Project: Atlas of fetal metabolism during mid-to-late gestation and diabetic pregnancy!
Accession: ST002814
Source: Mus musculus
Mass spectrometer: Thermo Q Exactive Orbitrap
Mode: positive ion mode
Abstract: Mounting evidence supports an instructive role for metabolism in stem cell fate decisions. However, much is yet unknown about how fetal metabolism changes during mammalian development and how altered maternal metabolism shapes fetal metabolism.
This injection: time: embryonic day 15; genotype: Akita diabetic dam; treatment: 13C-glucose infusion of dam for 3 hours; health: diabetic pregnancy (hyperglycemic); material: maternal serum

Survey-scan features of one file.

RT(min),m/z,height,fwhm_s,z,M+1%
7.22,523.0454,3.6e5,21,-,-
7.22,398.0314,2.8e5,27,-,-
7.22,90.0640,2.6e5,15,-,-
7.22,90.0325,2.4e5,15,-,-
7.22,314.1445,1.9e5,27,-,-
7.22,90.0784,1.5e5,24,-,-
7.22,343.1627,1.3e5,27,-,-
7.22,459.1687,1.1e5,18,-,-
7.22,125.9843,1.1e5,18,-,-
7.22,87.0788,1.1e5,27,-,-
7.22,126.0061,1.1e5,15,-,-
7.22,775.0690,1.0e5,15,-,-
7.22,461.1751,8.9e4,15,-,-
7.22,91.0521,8.3e4,18,-,-
7.22,387.1473,7.3e4,36,-,-
7.22,127.0204,6.9e4,18,-,-
7.22,593.1181,6.7e4,24,-,-
7.22,93.0416,4.5e4,12,-,-
7.28,148.0306,3.1e5,30,-,-
7.28,590.1109,2.7e5,15,-,-
7.28,108.0113,2.7e5,24,-,-
7.28,376.0491,2.6e5,18,-,-
7.28,130.0097,2.4e5,30,-,-
7.28,263.1223,2.3e5,18,-,-
7.28,501.0638,2.2e5,15,-,-
7.28,626.0779,1.8e5,12,-,-
7.28,495.1072,1.7e5,15,-,-
7.28,90.0453,1.6e5,15,-,-
7.28,72.0555,1.4e5,21,-,-
7.28,253.0311,1.2e5,21,-,-
7.28,648.0587,9.0e4,12,-,-
7.28,518.0894,7.5e4,15,-,-
7.32,130.0886,2.6e5,24,-,-
7.32,129.0655,2.4e5,24,-,-
7.32,147.1080,1.1e5,21,-,-
7.32,126.0596,9.8e4,18,-,-
7.32,468.1064,9.6e4,18,-,-
7.32,130.0289,9.4e4,18,-,-
7.32,217.1286,8.3e4,18,-,-
7.38,149.1311,3.6e5,21,-,-
7.38,130.0333,3.4e5,15,-,-
7.38,130.0892,3.3e5,24,-,-
7.38,189.1226,1.7e5,21,-,-
7.38,150.1348,1.5e5,18,-,-
7.38,148.0541,1.4e5,18,-,-
7.38,150.0658,1.4e5,21,-,-
7.38,131.0366,8.4e4,18,-,-
7.38,420.3170,8.3e4,317,-,-
7.38,103.0777,8.2e4,21,-,-
7.38,75.0312,7.3e4,15,-,-
7.38,131.0928,7.3e4,18,-,-
7.38,647.1309,6.2e4,15,-,-
7.43,171.0758,3.2e5,24,-,-
7.43,296.1543,2.1e5,15,-,-
7.43,522.1181,1.8e5,12,-,-
7.43,85.0480,1.5e5,24,-,-
7.43,86.0513,1.3e5,21,-,-
7.43,521.2068,1.2e5,21,-,-
7.43,185.0317,1.2e5,12,-,-
7.43,225.1223,1.1e5,24,-,-
7.43,272.0898,1.0e5,12,-,-
7.43,544.0995,9.9e4,12,-,-
7.43,516.1901,8.9e4,15,-,-
7.43,297.1574,7.8e4,12,-,-
7.43,762.2416,5.6e4,12,-,-
7.47,130.0655,3.7e5,27,-,-
7.47,147.0660,3.5e5,21,-,-
7.47,268.1013,1.6e5,21,-,-
7.47,150.1057,1.4e5,24,-,-
7.47,131.0466,1.2e5,24,-,-
7.47,173.0914,1.2e5,15,-,-
7.47,518.1967,9.7e4,15,-,-
7.47,152.0468,9.2e4,137,-,-
7.47,306.1646,7.2e4,12,-,-
7.47,261.1436,6.3e4,12,-,-
7.47,90.0329,6.1e4,15,-,-
7.53,367.1329,3.2e5,18,-,-
7.53,155.0419,3.0e5,15,-,-
7.53,149.0641,2.8e5,12,-,-
7.53,130.0347,2.5e5,12,-,-
7.53,389.1147,1.8e5,15,-,-
7.53,149.0357,1.7e5,21,-,-
7.53,515.1872,1.1e5,21,-,-
7.53,146.0919,9.4e4,21,-,-
7.53,517.1927,9.1e4,15,-,-
7.53,110.0270,8.1e4,27,-,-
7.53,204.1333,6.5e4,12,-,-
7.53,131.0135,5.4e4,21,-,-
7.53,278.1233,4.9e4,12,-,-
7.58,148.1256,2.8e5,15,-,-
7.58,189.0864,2.6e5,24,-,-
7.58,358.1625,2.5e5,27,-,-
7.58,148.0861,2.4e5,27,-,-
7.58,239.0628,2.3e5,12,-,-
7.58,208.1173,1.8e5,27,-,-
7.58,161.1276,1.2e5,15,-,-
7.58,790.2773,9.7e4,24,-,-
7.58,212.1257,9.1e4,72,-,-
7.58,119.0895,6.0e4,18,-,-
7.62,227.1130,3.1e5,17,-,-
7.62,106.0496,3.0e5,9,-,-
7.62,219.0967,2.9e5,18,-,-
7.62,143.1176,1.8e5,24,-,-
7.62,326.1069,1.4e5,27,-,-
7.62,250.1044,1.3e5,12,-,-
7.62,220.1002,1.0e5,15,-,-
7.62,265.0225,8.7e4,15,-,-
7.62,222.1065,8.3e4,12,-,-
7.62,135.1012,6.3e4,112,-,-
7.67,292.1129,2.6e5,12,-,-
7.67,393.5501,2.0e5,15,-,-
7.67,249.0631,1.9e5,12,-,-
7.67,73.4524,1.7e5,9,-,-
7.67,291.0838,1.5e5,30,-,-
7.67,463.0962,1.2e5,15,-,-
7.73,421.0748,3.6e5,15,2,39
7.73,826.0977,3.4e5,12,2,56
7.73,991.1159,2.8e5,12,-,-
7.73,618.1101,2.0e5,15,1,49
7.73,464.0807,1.7e5,15,-,-
7.73,547.1172,1.6e5,15,-,-
7.73,271.5692,1.3e5,15,-,-
7.73,424.0850,1.3e5,15,-,-
7.73,191.0737,1.1e5,27,-,-
7.73,450.1009,9.5e4,12,-,-
7.73,515.0995,9.2e4,12,-,-
7.73,192.0769,7.7e4,21,-,-
7.73,302.0693,7.0e4,21,-,-
7.73,163.1323,5.7e4,110,-,-
7.77,293.1683,3.5e5,21,-,-
7.77,623.1328,3.5e5,21,1,31
7.77,498.0573,3.0e5,21,-,-
7.77,376.0631,2.6e5,21,-,-
7.77,339.0338,2.2e5,18,-,-
7.77,287.0538,2.1e5,18,-,-
7.77,328.0805,1.8e5,18,-,-
7.77,393.0438,1.2e5,18,-,-
7.77,259.0668,1.2e5,18,-,-
7.77,257.0601,1.2e5,21,-,-
7.77,166.0253,1.1e5,12,-,-
7.77,73.5643,1.1e5,12,-,-
7.77,216.0626,7.1e4,24,-,-
7.77,140.0003,6.8e4,12,-,-
7.82,818.1091,2.9e5,12,2,52
7.82,331.0168,2.8e5,21,-,-
7.82,331.1242,2.4e5,15,-,-
7.82,82.7600,2.2e5,18,-,-
7.82,175.0309,2.1e5,18,-,-
7.82,308.0899,2.1e5,81,-,-
7.82,247.0915,1.9e5,28,-,-
7.82,406.0751,1.7e5,18,-,-
7.82,342.0277,8.1e4,12,-,-
7.82,449.9617,6.4e4,15,-,-
7.82,175.0709,4.8e4,21,-,-
7.87,102.0541,3.7e5,24,-,-
7.87,315.0856,3.3e5,25,-,-
7.87,420.1080,3.0e5,15,-,-
7.87,323.0545,2.9e5,15,2,29
7.87,315.1212,2.6e5,22,-,-
7.87,495.1292,1.9e5,18,1,47
7.87,440.0802,1.6e5,15,-,-
7.87,649.0952,1.5e5,18,1,35
7.87,810.1216,1.5e5,15,2,141
7.87,71.7889,1.2e5,12,-,-
7.87,146.0432,5.8e4,28,-,-
7.87,158.1171,5.1e4,92,-,-
7.92,330.9617,2.1e5,21,-,-
7.92,637.1133,2.1e5,22,2,93
7.92,480.0841,2.1e5,15,2,52
7.92,607.1552,1.7e5,25,1,48
7.92,943.1833,1.6e5,22,1,69
7.92,78.7657,1.4e5,19,-,-
7.92,374.1028,1.3e5,18,-,-
7.92,332.0925,1.2e5,19,-,-
7.92,653.9640,1.2e5,25,3,130
7.92,979.9402,1.1e5,19,2,105
7.92,175.1072,1.0e5,19,-,-
7.92,88.0386,1.0e5,28,-,-
7.92,802.1311,9.9e4,15,-,-
7.92,222.0787,8.5e4,19,-,-
7.92,228.1222,4.6e4,54,-,-
7.92,86.0599,4.5e4,21,-,-
7.97,337.0480,2.3e5,59,1,21
7.97,168.0431,1.5e5,22,-,-
7.97,497.0542,1.5e5,16,-,-
7.97,315.0289,1.4e5,22,-,-
7.97,76.0397,1.1e5,59,-,-
7.97,371.0738,1.1e5,37,-,-
7.97,219.1737,5.2e4,89,-,-
7.97,142.0333,4.1e4,15,-,-
8.03,179.1124,2.1e5,28,-,-
8.03,176.0777,1.4e5,19,-,-
8.03,490.1614,1.0e5,19,-,-
8.03,176.1637,9.6e4,15,-,-
8.03,384.1130,9.0e4,16,-,-
8.03,161.0827,8.7e4,31,-,-
8.03,164.0912,6.3e4,22,-,-
8.03,846.7237,5.9e4,19,-,-
8.03,302.0693,5.8e4,22,-,-
8.03,655.6361,4.5e4,12,-,-
8.03,207.1585,4.2e4,86,-,-
8.08,160.0792,3.7e5,28,-,-
8.08,346.0080,3.2e5,25,-,-
8.08,177.0994,1.4e5,25,-,-
8.08,113.0709,8.9e4,25,-,-
8.08,400.2425,8.1e4,270,-,-
8.08,114.0548,5.5e4,31,-,-
8.08,363.0341,5.4e4,25,-,-
8.08,186.1483,2.9e4,35,-,-
8.13,176.0548,3.0e5,28,-,-
8.13,334.0811,2.1e5,51,-,-
8.13,176.0397,9.1e4,25,-,-
8.13,144.0651,8.0e4,28,-,-
8.13,315.2219,6.5e4,35,-,-
8.13,238.0914,4.3e4,22,-,-
8.13,134.0807,4.1e4,29,-,-
8.18,357.0065,3.3e5,19,1,22
8.18,356.0086,1.2e5,16,-,-
8.18,176.1273,1.1e5,19,-,-
8.18,351.1074,8.8e4,31,-,-
8.18,88.1123,5.0e4,19,-,-
8.18,181.0894,3.3e4,32,-,-
8.18,179.0631,2.9e4,35,-,-
8.18,158.0807,2.6e4,35,-,-
8.23,354.0102,2.6e5,19,-,-
8.23,360.1485,1.4e5,41,-,-
8.23,256.1643,1.2e5,107,-,-
8.23,235.1286,1.1e5,12,-,-
8.23,214.0983,1.0e5,87,-,-
8.23,145.0491,7.0e4,19,-,-
8.23,671.0659,3.6e4,12,-,-
8.23,473.0084,3.4e4,41,-,-
8.23,670.0683,3.1e4,12,-,-
8.23,147.0699,3.0e4,41,-,-
8.29,239.1380,3.5e5,116,1,13
8.29,173.0204,2.8e5,19,-,-
8.29,504.1838,9.0e4,50,-,-
8.29,212.1049,8.1e4,73,-,-
8.29,235.1016,7.4e4,25,-,-
8.29,560.0767,6.1e4,16,-,-
8.29,235.0433,5.2e4,19,-,-
8.29,245.1124,3.7e4,16,-,-
8.29,309.1280,3.1e4,22,-,-
8.29,247.1279,2.8e4,16,-,-
8.29,246.1326,2.4e4,19,-,-
8.34,195.0420,2.5e5,22,-,-
8.34,236.0888,1.4e5,25,-,-
8.34,279.1279,9.3e4,19,-,-
8.34,212.0838,9.0e4,83,-,-
8.34,664.0739,7.9e4,16,-,-
8.34,146.0266,7.1e4,28,-,-
8.34,663.0744,6.8e4,16,-,-
8.34,205.0812,5.4e4,19,-,-
8.34,680.0507,4.3e4,16,-,-
8.34,549.1503,4.3e4,22,-,-
8.34,523.0699,3.9e4,32,-,-
8.34,212.1079,3.3e4,26,-,-
8.34,371.9955,2.3e4,13,-,-
8.40,428.0349,3.1e5,16,-,-
8.40,351.0106,3.0e5,19,-,-
8.40,471.0046,2.2e5,60,-,-
8.40,235.1322,1.8e5,25,-,-
8.40,235.1848,9.5e4,25,-,-
8.40,241.1537,5.7e4,116,-,-
8.40,168.0286,4.6e4,25,-,-
8.40,353.0089,3.9e4,13,-,-
8.40,305.1441,3.8e4,13,-,-
8.40,541.0801,3.6e4,23,-,-
8.40,206.0660,2.5e4,26,-,-
8.45,212.0426,2.4e5,16,-,-
8.45,326.1254,1.5e5,19,1,36
8.45,235.0492,1.0e5,32,-,-
8.45,231.0967,5.4e4,16,-,-
8.45,555.0888,5.2e4,19,-,-
8.45,332.1454,4.7e4,16,-,-
8.45,109.0761,4.2e4,19,-,-
8.45,679.0516,3.6e4,16,-,-
8.45,571.0660,3.4e4,12,-,-
8.45,332.1552,3.3e4,16,-,-
8.45,172.0711,2.7e4,19,-,-
8.50,126.1024,3.0e5,29,-,-
8.50,176.0661,1.8e5,23,1,19
8.50,235.1901,7.9e4,19,-,-
8.50,257.0735,7.3e4,26,-,-
8.50,147.0569,5.1e4,38,-,-
8.50,315.2303,4.8e4,25,-,-
8.50,263.0124,4.7e4,19,-,-
8.50,125.0707,3.3e4,73,-,-
8.50,212.1369,2.9e4,22,-,-
8.50,188.1278,2.5e4,26,-,-
8.55,212.0117,1.2e5,113,-,-
8.55,315.1566,9.4e4,29,-,-
8.55,315.0199,7.6e4,44,-,-
8.55,212.1783,6.9e4,64,-,-
8.55,323.1799,6.8e4,16,-,-
8.55,429.9780,5.2e4,51,-,-
8.55,191.0656,4.3e4,16,-,-
8.55,332.0559,3.4e4,19,-,-
8.55,175.0821,3.2e4,13,-,-
8.55,358.1627,3.0e4,23,-,-
8.55,147.1245,3.0e4,35,-,-
8.55,78.7688,2.1e4,23,-,-
8.61,234.0764,2.0e5,26,-,-
8.61,371.1855,8.1e4,29,-,-
8.61,122.0810,5.5e4,76,-,-
8.61,651.1057,3.7e4,35,-,-
8.61,228.1951,2.3e4,29,-,-
8.66,263.0864,3.1e5,26,-,-
8.66,400.1434,2.7e5,16,-,-
8.66,309.1645,2.1e5,19,1,27
8.66,377.1442,1.2e5,19,-,-
8.66,203.0521,1.1e5,23,-,-
8.66,315.1842,5.5e4,13,-,-
8.66,329.0940,4.1e4,29,-,-
8.66,250.0500,3.9e4,19,-,-
8.66,393.0553,2.6e4,16,-,-
8.71,223.0915,7.4e4,26,-,-
8.71,262.1024,5.0e4,13,-,-
8.76,276.1547,2.5e5,16,-,-
8.76,349.0531,1.1e5,19,-,-
8.76,212.0148,8.0e4,67,-,-
8.82,223.0740,1.7e5,16,-,-
8.87,429.0201,3.7e5,38,1,10
8.87,526.9967,3.0e5,32,-,-
8.87,102.0542,1.5e5,32,-,-
8.87,176.9609,8.9e4,35,-,-
8.87,350.1541,8.1e4,16,-,-
8.87,743.0791,5.2e4,38,-,-
8.87,666.9283,4.5e4,32,-,-
8.87,799.6369,4.3e4,29,-,-
8.93,511.0192,3.4e5,35,1,22
8.93,416.8589,2.3e5,16,-,-
8.93,433.8855,2.0e5,16,-,-
8.93,414.8827,1.9e5,22,-,-
8.93,336.8922,1.1e5,19,-,-
8.93,438.8406,1.1e5,16,-,-
8.93,353.9190,1.0e5,22,-,-
8.93,403.0824,8.0e4,16,-,-
8.93,196.9605,7.9e4,13,-,-
8.93,624.9728,7.3e4,22,-,-
8.93,531.8616,6.9e4,13,-,-
8.93,528.8364,6.3e4,16,-,-
8.93,514.8353,5.4e4,13,-,-
8.93,98.9844,5.2e4,13,-,-
8.93,218.9422,4.6e4,13,-,-
8.93,299.3044,3.8e4,76,-,-
8.98,756.4420,8.6e4,25,-,-
8.98,608.9956,6.7e4,28,-,-
8.98,530.0341,4.0e4,25,-,-
8.98,756.3655,4.0e4,22,-,-
9.04,146.0444,3.4e5,16,-,-
9.04,74.0969,1.7e5,25,-,-
9.04,365.1540,1.1e5,13,-,-
9.04,628.0101,3.8e4,13,-,-
9.04,74.0605,2.9e4,61,-,-
9.09,508.0011,3.7e5,19,1,11
9.09,214.0315,3.0e5,19,-,-
9.09,256.9271,9.2e4,28,-,-
9.09,358.8750,5.6e4,25,-,-
9.09,415.0416,4.9e4,35,-,-
9.09,278.9092,4.6e4,32,-,-
9.09,513.0186,4.3e4,28,-,-
9.09,391.2826,3.9e4,76,-,-
9.09,329.0038,3.0e4,73,-,-
9.14,650.9508,3.7e4,32,-,-
9.19,293.2242,2.0e5,22,-,-
9.19,315.1566,5.1e4,19,-,-
9.19,728.9524,4.8e4,28,-,-
9.19,770.9094,4.1e4,19,-,-
9.19,240.9245,4.0e4,35,-,-
9.19,349.0061,3.6e4,16,-,-
9.19,164.0913,2.6e4,16,-,-
9.25,414.0445,1.1e5,38,-,-
9.25,340.1805,1.0e5,16,-,-
9.25,451.0015,4.5e4,16,-,-
9.25,301.1688,4.5e4,22,-,-
9.25,205.1540,4.2e4,13,-,-
9.25,312.1736,4.1e4,13,-,-
9.25,188.1277,2.8e4,13,-,-
9.25,151.1113,2.8e4,16,-,-
9.25,212.1079,2.8e4,16,-,-
9.30,309.1645,3.5e5,19,1,31
9.30,343.1903,2.1e5,16,-,-
9.30,295.1487,1.2e5,19,1,30
9.30,315.1841,1.1e5,16,-,-
9.30,435.0241,8.0e4,19,-,-
9.30,434.9895,7.2e4,25,-,-
9.30,142.9476,5.3e4,35,-,-
9.30,234.1328,3.9e4,89,-,-
9.30,432.0578,3.7e4,35,-,-
9.30,124.0967,2.8e4,19,-,-
9.40,317.0835,1.6e5,22,-,-
9.46,88.0377,2.8e5,28,-,-
9.46,354.0394,2.2e5,19,-,-
9.46,212.0862,2.0e5,44,-,-
9.46,265.1104,1.8e5,28,-,-
9.51,629.1027,1.8e5,22,-,-
9.51,73.3987,8.2e4,19,-,-
9.56,607.1558,3.0e5,22,1,32
9.56,132.0571,1.0e5,34,-,-
